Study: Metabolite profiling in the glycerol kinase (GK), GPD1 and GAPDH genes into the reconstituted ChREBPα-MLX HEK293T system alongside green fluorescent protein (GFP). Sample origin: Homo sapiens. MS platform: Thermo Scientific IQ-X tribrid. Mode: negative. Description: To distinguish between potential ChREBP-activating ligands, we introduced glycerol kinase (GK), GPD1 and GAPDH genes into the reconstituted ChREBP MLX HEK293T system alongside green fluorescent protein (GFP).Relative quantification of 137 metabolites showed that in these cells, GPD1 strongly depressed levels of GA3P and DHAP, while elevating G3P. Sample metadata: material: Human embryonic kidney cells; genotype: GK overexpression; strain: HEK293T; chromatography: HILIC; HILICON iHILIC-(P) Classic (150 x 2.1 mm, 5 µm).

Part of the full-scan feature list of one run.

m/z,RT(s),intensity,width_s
199.038,319,1.5e4,11
252.088,319,1.5e4,24
321.109,321,4.8e4,9
293.115,321,3.8e4,9
228.010,321,3.4e4,20
275.104,321,2.7e4,9
195.044,321,2.2e4,14
159.077,322,4.1e4,11
241.119,322,4.0e4,18
327.102,322,1.7e4,8
307.130,322,1.5e4,8
230.007,322,1.2e4,20
215.033,324,1.4e5,23
265.148,324,8.6e4,27
100.040,324,4.8e4,12
120.012,324,4.7e4,26
170.997,324,3.4e4,26
274.104,324,2.9e4,18
87.045,324,1.9e4,14
327.181,324,1.9e4,35
322.077,324,1.7e4,20
416.149,324,1.7e4,11
364.151,324,1.6e4,9
392.167,324,1.6e4,26
353.048,324,1.6e4,14
292.104,324,1.5e4,21
424.139,324,1.5e4,12
215.103,325,6.0e4,17
322.114,325,3.9e4,17
287.125,325,3.8e4,9
163.018,325,3.7e4,21
160.007,325,2.6e4,31
201.053,325,2.4e4,9
738.341,325,2.3e4,12
286.070,325,2.2e4,11
170.046,325,2.1e4,11
148.047,325,1.8e4,9
186.017,325,1.3e4,15
169.062,327,1.0e5,11
145.062,327,7.7e4,14
